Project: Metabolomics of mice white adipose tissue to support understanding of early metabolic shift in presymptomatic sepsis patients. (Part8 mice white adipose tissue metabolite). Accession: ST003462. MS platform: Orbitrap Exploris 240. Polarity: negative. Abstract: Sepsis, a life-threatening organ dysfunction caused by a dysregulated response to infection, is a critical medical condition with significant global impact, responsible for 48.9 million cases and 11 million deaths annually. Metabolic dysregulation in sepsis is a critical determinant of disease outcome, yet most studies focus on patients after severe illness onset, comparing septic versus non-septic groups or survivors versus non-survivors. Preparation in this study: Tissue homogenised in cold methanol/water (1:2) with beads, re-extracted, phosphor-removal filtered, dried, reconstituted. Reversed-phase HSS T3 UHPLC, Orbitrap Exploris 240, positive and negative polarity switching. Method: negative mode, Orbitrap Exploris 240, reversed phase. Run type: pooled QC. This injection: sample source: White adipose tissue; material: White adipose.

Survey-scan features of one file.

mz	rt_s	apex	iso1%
678.797	560	3.5e4	-
608.735	560	3.5e4	-
398.887	561	4.2e4	-
124.891	561	3.4e4	-
102.934	561	7.5e4	-
624.707	561	4.2e4	-
343.893	561	3.3e4	-
624.755	562	4.4e4	-
223.901	563	1.0e5	-
266.896	563	4.9e4	-
556.720	563	3.9e4	-
263.866	563	3.7e4	-
690.750	563	3.5e4	-
244.884	564	3.7e4	-
75.009	564	3.3e4	-
314.848	564	3.2e4	-
136.984	565	4.6e4	-
384.874	565	4.1e4	-
361.167	565	6.7e4	-
117.000	565	3.5e4	-
378.157	566	8.1e4	-
482.166	566	7.3e4	-
365.884	566	3.3e4	-
158.893	566	3.3e4	-
507.876	566	3.2e4	-
675.077	567	7.7e4	-
83.931	567	5.7e4	-
201.867	567	4.3e4	-
223.951	567	4.3e4	-
494.192	567	4.2e4	-
264.889	567	4.1e4	-
147.939	567	4.1e4	-
325.907	567	4.0e4	-
171.947	567	3.9e4	-
502.224	567	3.7e4	-
471.115	567	1.2e5	-
410.162	567	1.1e5	-
492.195	567	9.6e4	-
607.090	567	6.0e4	-
212.921	567	4.8e4	-
484.163	567	4.7e4	-
221.842	567	4.3e4	-
617.045	567	4.1e4	-
512.118	567	3.8e4	-
248.922	567	3.7e4	-
523.130	567	3.6e4	-
461.159	568	1.0e5	-
539.102	568	9.1e4	-
124.891	568	4.5e4	-
141.936	568	4.0e4	-
327.906	568	3.5e4	-
119.033	568	3.2e4	-
102.934	569	7.6e4	-
474.192	569	4.7e4	-
224.909	569	4.4e4	-
128.871	569	3.4e4	-
573.332	569	2.0e5	26
223.901	569	9.8e4	-
666.060	569	4.9e4	-
302.874	569	3.9e4	-
159.887	569	3.3e4	-
175.961	570	5.5e4	-
219.951	571	1.0e5	-
147.947	571	6.8e4	-
556.817	571	4.8e4	-
174.926	571	4.3e4	-
127.942	571	3.7e4	-
285.853	571	3.7e4	-
134.047	571	3.4e4	-
250.884	571	4.3e4	-
260.917	572	5.6e4	-
591.987	572	4.9e4	-
384.874	572	4.1e4	-
214.880	572	3.9e4	-
617.358	573	1.1e5	-
288.936	573	4.0e4	-
576.863	573	3.9e4	-
262.858	573	3.8e4	-
330.827	573	3.4e4	-
349.903	573	4.8e4	-
624.707	574	4.0e4	-
130.984	574	3.6e4	-
538.316	574	1.0e5	33
216.870	574	3.6e4	-
661.384	575	6.9e4	-
121.923	575	4.0e4	-
256.921	575	3.8e4	-
756.740	575	3.5e4	-
152.978	575	3.4e4	-
402.851	575	3.2e4	-
236.920	575	3.1e4	-
165.844	576	5.4e4	-
539.825	576	4.0e4	-
748.724	576	3.9e4	-
602.765	576	3.6e4	-
214.880	576	3.6e4	-
218.952	576	3.5e4	-
478.777	577	5.7e4	-
178.904	577	3.7e4	-
414.851	577	3.3e4	-
